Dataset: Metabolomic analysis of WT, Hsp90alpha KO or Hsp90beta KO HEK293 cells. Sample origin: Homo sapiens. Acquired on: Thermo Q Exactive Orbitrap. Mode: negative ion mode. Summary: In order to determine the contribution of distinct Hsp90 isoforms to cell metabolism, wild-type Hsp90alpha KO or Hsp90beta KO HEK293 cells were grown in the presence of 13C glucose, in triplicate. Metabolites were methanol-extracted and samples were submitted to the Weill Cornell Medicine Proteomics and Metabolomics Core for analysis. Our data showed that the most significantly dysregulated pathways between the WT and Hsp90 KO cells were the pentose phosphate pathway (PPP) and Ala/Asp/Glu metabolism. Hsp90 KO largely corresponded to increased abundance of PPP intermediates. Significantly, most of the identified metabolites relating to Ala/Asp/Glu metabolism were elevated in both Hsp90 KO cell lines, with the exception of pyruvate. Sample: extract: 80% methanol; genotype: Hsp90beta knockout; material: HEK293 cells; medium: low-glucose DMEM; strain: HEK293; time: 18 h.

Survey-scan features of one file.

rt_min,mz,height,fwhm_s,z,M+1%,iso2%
6.47,246.075,1.0e6,16,1,13,-
6.47,147.045,5.8e5,7,1,9,-
6.63,128.035,3.5e6,115,-,-,-
6.65,90.019,7.3e5,9,-,-,-
6.67,87.009,1.8e6,18,1,5,2
6.69,129.056,6.7e5,8,-,-,-
6.71,131.091,5.1e6,15,1,3,1
6.79,132.012,1.0e6,13,1,3,5
6.79,176.093,6.0e5,6,-,-,-
6.84,112.986,1.1e6,17,-,-,-
6.94,267.073,9.8e5,17,1,12,7
6.96,300.106,1.3e6,16,1,12,-
6.96,129.056,7.2e5,15,1,8,-
6.98,218.103,2.8e7,15,1,10,1
6.98,437.214,2.6e6,8,1,20,4
6.98,254.080,1.5e6,15,1,9,31
6.98,281.099,7.5e5,13,1,9,-
7.08,130.087,7.4e7,17,-,-,-
7.08,212.090,1.1e6,18,-,-,-
7.16,130.051,4.6e6,14,1,6,-
7.18,138.020,3.0e6,88,-,-,-
7.20,181.072,7.5e5,14,1,9,-
7.29,141.017,4.6e6,344,-,-,-
7.29,166.018,1.2e6,13,1,5,8
7.33,190.072,8.2e5,14,1,8,-
7.41,181.051,9.6e5,14,1,10,-
7.43,285.086,6.0e5,16,1,13,-
7.45,203.083,5.3e6,16,1,12,1
7.52,148.044,1.6e7,13,1,0,4
7.52,230.047,9.7e5,14,1,7,4
7.52,149.047,8.9e5,13,1,7,6
7.54,138.020,2.9e6,28,-,-,-
7.60,160.061,2.7e6,13,1,7,2
7.62,92.034,3.6e6,5,-,-,-
7.62,243.062,3.5e6,16,1,10,1
7.66,89.024,2.2e7,5,-,-,-
7.71,91.031,9.7e5,5,-,-,-
7.77,89.021,6.8e5,14,-,-,-
7.79,92.034,6.9e7,14,1,0,1
7.79,201.038,1.2e6,14,1,7,3
7.79,89.022,1.1e6,9,-,-,-
7.79,204.048,1.0e6,14,-,-,-
7.81,116.072,1.1e6,6,-,-,-
7.81,171.027,1.0e6,24,1,7,-
7.81,87.009,7.9e5,20,-,-,-
7.83,89.024,1.4e8,13,1,4,2
7.88,146.046,8.1e5,6,1,7,3
7.90,89.027,1.0e6,18,-,-,-
7.94,103.040,8.2e5,21,-,-,-
7.96,92.034,4.0e7,11,-,-,-
7.96,91.031,1.6e6,11,-,-,-
7.98,112.986,1.2e6,20,-,-,-
8.04,87.009,7.2e5,26,-,-,-
8.06,116.072,3.8e7,15,1,6,-
8.10,196.059,8.3e5,11,1,10,5
8.12,114.056,3.7e7,13,1,7,5
8.16,138.020,3.2e6,35,-,-,-
8.16,129.056,7.5e5,98,1,10,-
8.16,121.029,6.0e5,66,-,-,-
8.18,151.061,1.8e6,15,1,6,7
8.22,210.038,1.3e6,27,1,9,-
8.22,117.075,8.9e5,7,-,-,-
8.22,185.994,5.7e5,25,1,6,30
8.24,213.013,7.9e5,14,1,5,-
8.24,101.024,6.9e5,72,-,-,-
8.28,128.035,9.3e7,16,1,6,1
8.28,279.060,4.3e6,12,1,11,2
8.28,257.078,1.4e6,9,1,11,-
8.28,115.059,1.3e6,9,-,-,-
8.28,430.084,8.3e5,11,1,16,-
8.30,75.009,6.2e5,120,-,-,-
8.33,151.026,1.0e6,17,-,-,-
8.35,89.024,1.9e7,16,-,-,-
8.37,112.986,1.3e6,32,-,-,-
8.39,130.087,2.3e6,78,-,-,-
8.41,297.070,1.2e6,9,1,11,-
8.55,146.082,6.4e5,12,1,7,-
8.57,220.119,1.6e6,12,1,9,-
8.63,222.135,1.1e6,7,1,12,-
8.66,215.033,6.0e5,24,1,7,33
8.68,180.067,2.1e7,7,1,10,-
8.68,179.056,5.8e5,20,-,-,-
8.70,383.122,9.8e5,11,1,19,-
8.72,138.020,3.1e6,40,-,-,-
8.72,262.070,1.4e6,21,1,11,-
8.74,231.023,8.3e5,12,1,7,-
8.74,349.102,7.0e5,11,1,15,-
8.74,326.109,6.7e5,15,1,11,-
8.76,146.046,2.8e7,15,1,0,2
8.76,147.049,1.6e6,15,1,12,11
8.76,315.081,1.2e6,11,1,13,4
8.76,116.035,9.6e5,21,1,5,-
8.80,228.049,6.5e5,17,-,-,-
8.90,217.003,2.3e6,161,-,-,-
8.90,201.025,1.1e6,97,1,11,14
9.01,157.037,1.9e6,14,1,4,1
9.03,141.017,5.1e6,109,-,-,-
9.05,89.024,6.2e6,16,-,-,-
9.05,217.048,1.1e6,18,1,7,32
9.05,223.068,7.5e5,16,-,-,-
9.08,187.092,2.0e6,16,-,-,-
9.10,181.072,2.7e6,17,1,6,1
9.23,383.114,8.1e5,16,1,18,8
9.25,89.024,5.2e6,5,-,-,-
9.36,164.039,2.2e6,14,1,6,5
9.36,246.042,5.8e5,12,1,8,-
9.44,221.053,3.5e6,14,-,-,-
9.44,215.033,1.2e6,15,1,6,31
9.44,223.050,1.2e6,13,-,-,-
9.51,88.040,3.6e6,5,-,-,-
9.51,212.065,1.3e6,11,1,7,-
9.55,128.035,4.1e6,30,-,-,-
9.57,138.020,3.3e6,33,-,-,-
9.57,316.134,7.9e5,11,1,6,-
9.57,242.080,5.8e5,15,1,9,-
9.59,283.113,3.0e6,18,1,10,-
9.59,316.117,2.7e6,13,1,11,2
9.59,316.145,1.5e6,25,1,5,-
9.59,387.165,1.4e6,12,1,13,-
9.61,130.051,4.6e6,13,1,5,1
9.67,130.062,2.7e7,13,1,5,-
9.67,261.131,2.3e6,14,1,9,-
9.67,392.201,1.0e6,13,1,13,-
9.67,112.052,5.8e5,12,1,6,-
9.73,127.051,1.4e6,7,-,-,-
9.73,112.986,1.2e6,64,-,-,-
9.75,91.050,8.0e5,5,-,-,-
9.75,131.046,6.9e5,13,-,-,-
9.77,138.020,3.3e6,8,-,-,-
9.77,139.043,2.6e6,5,-,-,-
9.77,74.025,2.3e6,6,-,-,-
9.77,72.009,1.6e6,6,-,-,-
9.79,249.120,1.1e6,12,1,8,-
9.79,101.024,6.8e5,91,-,-,-
9.81,118.051,1.2e8,7,1,5,1
9.81,154.062,3.0e7,7,1,7,-
9.81,135.030,8.3e6,6,-,-,-
9.81,271.102,1.9e6,13,1,10,-
9.81,130.087,1.5e6,9,-,-,-
9.81,87.009,6.1e5,25,-,-,-
9.83,74.025,2.7e6,7,1,2,-
9.83,138.040,1.1e6,6,-,-,-
9.83,75.009,6.6e5,105,-,-,-
9.85,88.040,2.0e7,15,1,4,-
9.85,304.134,1.3e7,12,1,5,-
9.85,298.114,4.6e6,12,1,11,2
9.85,92.034,2.5e6,18,-,-,-
9.85,72.009,1.9e6,10,-,-,-
9.85,340.145,1.5e6,12,1,10,-
9.85,303.131,7.7e5,14,-,-,-
9.85,101.024,7.4e5,24,-,-,-
9.85,307.113,7.0e5,11,1,10,-
9.85,245.097,6.1e5,39,-,-,-
9.85,334.126,5.7e5,12,1,19,-
9.86,139.043,5.9e6,10,-,-,-
9.86,185.076,2.8e6,39,-,-,-
9.86,91.050,2.0e6,8,-,-,-
9.86,259.091,1.5e6,11,1,10,-
9.86,130.087,1.5e6,24,-,-,-
9.86,136.033,1.2e6,12,-,-,-
9.86,116.072,1.1e6,25,-,-,-
9.86,179.056,1.0e6,39,1,7,-
9.86,118.046,8.5e5,11,-,-,-
9.86,118.055,6.6e5,15,-,-,-
9.86,295.102,5.8e5,9,-,-,-
9.88,89.024,4.8e6,26,-,-,-
9.88,112.986,1.4e6,8,-,-,-
9.88,138.040,1.2e6,7,-,-,-
9.88,118.056,7.2e5,14,-,-,-
9.90,119.035,6.4e6,26,-,-,-
9.90,200.054,8.3e5,13,1,7,-
9.92,287.052,1.1e6,13,-,-,-
9.94,91.050,1.5e6,7,-,-,-
9.96,294.096,8.0e5,8,-,-,-
9.98,245.043,2.0e7,10,1,6,2
9.98,248.053,7.2e5,10,-,-,-
9.98,251.063,6.5e5,11,-,-,-
10.02,108.012,3.2e6,14,1,3,5
10.06,271.004,2.1e6,12,1,4,10
10.06,445.107,1.6e6,8,1,16,9
10.10,138.020,3.3e6,11,-,-,-
10.10,466.123,1.1e6,8,1,14,-
10.12,145.062,3.0e7,5,-,-,-
10.12,181.038,7.2e5,4,-,-,-
10.14,499.051,1.7e6,9,1,12,19
10.14,216.088,1.4e6,7,1,10,-
10.14,624.071,7.1e5,9,1,17,18
10.14,193.082,6.1e5,31,-,-,-
10.16,249.022,1.6e7,11,1,4,9
10.16,221.053,6.4e6,8,-,-,-
10.16,320.092,4.2e6,16,1,12,6
10.16,223.050,2.2e6,8,-,-,-
10.16,215.033,2.1e6,9,1,7,39
10.16,98.967,1.5e6,9,-,-,-
10.16,270.076,1.2e6,9,1,6,5
10.16,124.002,8.1e5,8,-,-,-
10.16,125.004,6.4e5,13,-,-,-
10.18,377.085,4.6e6,9,1,13,29
10.18,286.124,3.6e6,12,1,5,-
10.18,130.062,2.7e6,8,1,5,-
10.18,125.006,1.5e6,6,1,3,16
10.18,280.104,1.3e6,12,1,10,-
10.18,166.039,1.2e6,8,-,-,-
10.18,79.957,1.0e6,8,-,-,-
10.20,145.062,2.8e8,6,1,0,1
10.20,124.007,1.6e8,11,1,0,6
10.20,125.011,4.4e6,11,1,2,5
10.20,381.108,1.5e6,14,1,21,6
10.20,159.984,6.4e5,9,-,-,-
10.20,132.946,6.0e5,14,-,-,-
10.22,181.038,1.2e7,13,1,7,35
10.22,275.054,6.2e5,16,-,-,-
10.24,146.065,1.7e7,14,1,16,2
10.24,127.051,8.0e6,13,1,6,-
10.24,145.057,1.7e6,12,-,-,-
10.24,125.036,6.3e5,8,-,-,-
10.26,145.056,2.1e6,12,-,-,-
10.26,147.066,1.5e6,14,1,6,9
10.26,145.054,7.8e5,17,-,-,-
10.26,193.979,7.7e5,17,-,-,-
10.28,94.991,2.2e6,22,-,-,-
10.28,145.067,1.6e6,12,-,-,-
10.28,140.976,1.3e6,17,-,-,-
10.28,87.973,6.7e5,18,-,-,-
10.30,128.035,7.8e6,40,-,-,-
10.30,142.973,1.1e6,19,-,-,-
10.30,378.099,6.6e5,16,1,20,-
10.32,70.946,1.3e6,11,-,-,-
10.32,72.943,1.3e6,19,-,-,-
10.32,130.062,1.2e6,21,-,-,-
10.32,195.976,9.4e5,19,-,-,-
10.32,96.988,9.1e5,30,-,-,-
10.34,112.986,2.0e6,33,1,3,-
10.34,112.999,5.9e5,45,-,-,-
10.44,168.043,1.2e7,6,1,4,-
10.44,154.062,3.3e6,14,-,-,-
10.46,204.020,1.5e6,12,1,4,33
10.46,92.928,1.3e6,32,-,-,-
10.46,181.966,1.1e6,22,-,-,-
10.46,308.099,9.3e5,20,1,13,-
10.48,74.025,4.0e6,5,-,-,-
10.48,138.020,2.6e6,20,-,-,-
10.48,94.925,8.8e5,26,-,-,-
10.50,128.035,7.3e6,14,-,-,-
10.50,154.062,3.3e6,25,-,-,-
10.52,131.046,8.1e6,12,1,6,4
10.52,98.967,1.4e6,7,-,-,-
10.52,176.056,1.0e6,27,1,7,-
10.52,331.072,9.2e5,24,1,13,-
10.52,146.046,8.7e5,38,-,-,-
10.52,80.917,8.2e5,10,-,-,-
10.52,78.919,7.3e5,11,-,-,-
10.52,110.001,6.2e5,11,-,-,-
10.56,74.025,5.9e6,7,1,3,5
10.60,698.088,3.1e6,14,1,26,40
10.60,540.054,1.3e6,14,1,17,11
10.60,576.033,1.0e6,14,1,18,36
10.60,703.105,5.7e5,16,1,24,38
10.62,662.108,1.3e6,14,1,25,13
10.64,104.035,4.0e7,5,-,-,-
10.64,195.051,9.6e6,17,1,6,1
10.64,74.025,6.1e6,12,-,-,-
10.64,214.049,4.5e6,13,1,6,2
10.64,321.130,1.3e6,14,-,-,-
10.64,88.004,9.6e5,270,-,-,-
10.66,112.986,1.8e6,10,-,-,-
10.68,107.045,4.6e6,6,-,-,-
10.68,119.035,4.5e6,10,-,-,-
10.68,313.135,4.3e6,13,1,6,2
10.68,349.111,9.0e5,13,-,-,-
10.68,132.946,8.8e5,29,-,-,-
10.68,165.040,8.3e5,23,1,6,-
10.70,106.042,9.1e5,13,-,-,-
10.72,105.039,3.6e6,13,1,9,-
10.72,140.012,2.5e6,13,-,-,-
10.74,96.970,6.1e6,36,-,-,-
10.74,318.076,1.1e6,12,1,15,-
10.74,142.009,9.4e5,13,1,6,-
10.80,174.088,4.8e6,12,1,6,-
10.80,307.115,4.2e6,13,1,13,2
10.80,276.085,1.2e6,11,-,-,-
10.80,131.083,1.2e6,11,1,5,-
10.80,210.065,1.1e6,11,1,7,33
10.80,231.098,5.8e5,24,1,15,-
10.82,305.045,4.0e6,19,1,12,3
10.82,98.967,1.9e6,31,-,-,-
10.82,278.074,1.2e6,8,-,-,-
10.82,134.895,5.9e5,29,-,-,-
10.84,242.097,2.9e6,8,-,-,-
10.84,236.078,9.3e5,8,1,12,-
10.86,328.115,1.5e6,8,1,13,-
10.86,346.056,8.6e5,17,1,14,10
10.86,292.080,6.2e5,12,-,-,-
10.90,130.087,1.0e6,12,-,-,-
10.92,89.024,3.9e6,23,-,-,-
10.92,112.986,1.8e6,17,-,-,-
10.94,138.020,3.4e6,27,-,-,-
10.96,119.035,5.8e6,17,-,-,-
10.96,437.078,1.3e6,13,1,14,66
10.96,620.149,1.0e6,11,1,20,65
10.96,115.040,7.2e5,44,-,-,-
10.98,218.035,4.8e7,14,1,5,32
10.98,401.101,3.9e6,12,1,11,34
10.98,78.959,9.5e5,16,-,-,-
10.98,584.170,8.6e5,13,1,17,37
10.98,122.985,5.7e5,15,-,-,-
10.99,242.080,9.9e7,14,1,8,1
10.99,168.043,6.6e7,14,1,4,1
10.99,228.064,3.7e6,15,1,7,1
10.99,425.146,2.4e6,11,1,14,-
11.07,138.020,3.3e6,9,-,-,-
11.07,154.027,2.3e6,15,1,2,-
11.09,119.035,6.1e6,13,-,-,-
11.09,489.142,4.7e6,13,1,17,4
11.11,306.076,1.8e8,15,1,11,4
11.11,92.034,1.5e6,29,-,-,-
11.11,272.089,1.0e6,16,1,12,-
11.13,112.986,1.6e6,6,-,-,-
11.13,177.040,1.6e6,66,-,-,-
11.15,613.165,1.9e6,13,1,26,10
11.15,796.240,1.1e6,13,1,28,16
11.15,88.004,9.8e5,13,-,-,-
11.17,138.020,3.7e6,12,-,-,-
11.17,141.017,1.6e6,29,-,-,-
11.17,149.056,7.0e5,5,-,-,-
11.21,188.056,5.7e5,11,-,-,-
11.23,119.035,6.2e6,8,-,-,-
11.25,329.112,3.5e6,15,1,17,-
11.25,112.986,1.5e6,6,-,-,-
11.25,102.056,1.5e6,6,-,-,-
11.29,149.056,4.2e6,13,1,8,6
11.29,150.059,1.4e6,13,1,17,-
11.29,74.025,6.5e5,21,-,-,-
11.31,146.046,3.7e8,13,1,9,9
11.31,128.035,2.0e7,25,1,8,7
11.31,147.043,1.6e6,13,1,15,9
11.31,293.099,8.3e5,13,1,22,20
11.33,132.030,1.1e6,5,-,-,-
11.35,292.080,8.2e6,13,-,-,-
11.35,152.002,3.3e6,12,1,3,4
11.35,286.060,2.9e6,13,1,9,5
11.35,130.087,1.2e6,39,-,-,-
11.35,291.077,5.7e5,11,-,-,-
11.37,138.020,3.5e6,8,-,-,-
11.37,315.081,1.4e6,14,1,18,19
11.39,160.061,1.1e6,6,-,-,-
11.39,328.058,5.8e5,34,-,-,-
11.40,129.039,1.3e6,24,-,-,-
11.42,101.024,9.0e5,36,-,-,-
11.50,138.020,3.7e6,25,-,-,-
11.50,135.040,2.0e6,6,1,5,-
11.50,382.550,1.5e6,14,2,25,-
11.50,129.056,8.5e5,153,-,-,-
11.50,301.065,7.2e5,12,1,19,18
11.52,218.067,1.1e6,13,1,13,4
11.52,115.040,7.7e5,127,-,-,-
11.52,275.089,7.6e5,13,1,14,-
11.52,315.096,5.8e5,9,1,13,-
11.54,132.030,1.0e8,13,1,8,6
11.56,302.099,2.0e6,13,1,12,4
11.56,88.040,1.6e6,13,1,7,-
11.56,115.004,1.1e6,12,-,-,-
11.60,215.033,2.1e7,17,1,7,33
11.60,225.062,4.0e6,14,1,9,2
11.60,112.999,5.8e5,24,-,-,-
11.62,239.077,1.2e8,14,1,9,2
11.62,179.056,6.5e7,14,1,7,1
11.62,231.062,1.0e7,11,1,9,4
11.62,291.049,1.4e6,8,1,9,-
11.62,110.985,1.1e6,12,-,-,-
11.62,256.060,8.3e5,11,-,-,-
11.64,161.046,1.5e6,19,-,-,-
11.64,118.051,1.0e6,105,-,-,-
11.64,101.024,9.2e5,24,-,-,-
11.64,433.086,6.3e5,11,1,22,13
11.66,300.049,3.3e7,11,1,9,3
11.66,306.069,6.0e6,11,1,4,-
11.66,273.038,1.2e6,11,1,11,-
11.66,607.135,1.1e6,12,1,20,11
11.66,601.108,9.1e5,10,1,22,10
11.66,303.059,8.6e5,11,1,34,-
11.66,305.066,6.4e5,11,-,-,-
11.68,188.056,3.3e7,12,1,9,6
11.70,261.073,9.1e6,11,1,11,12
11.70,474.149,6.1e5,13,1,12,-
11.72,162.041,1.0e6,12,-,-,-
11.72,243.062,8.6e5,11,-,-,-
11.72,87.009,7.1e5,174,-,-,-
11.74,141.017,2.2e6,57,-,-,-
11.74,92.034,1.2e6,6,-,-,-
11.74,88.004,8.3e5,30,-,-,-
11.76,314.119,9.9e5,12,1,11,9
11.78,522.116,8.2e5,8,1,23,-
11.80,237.055,1.2e6,11,1,9,-
11.80,233.078,6.3e5,10,1,9,-
11.82,243.042,7.1e5,10,1,9,-
11.84,221.060,3.0e7,12,1,8,5
11.84,174.017,1.5e6,12,-,-,-
11.84,224.070,5.9e5,12,-,-,-
11.86,171.007,1.6e6,12,1,5,4
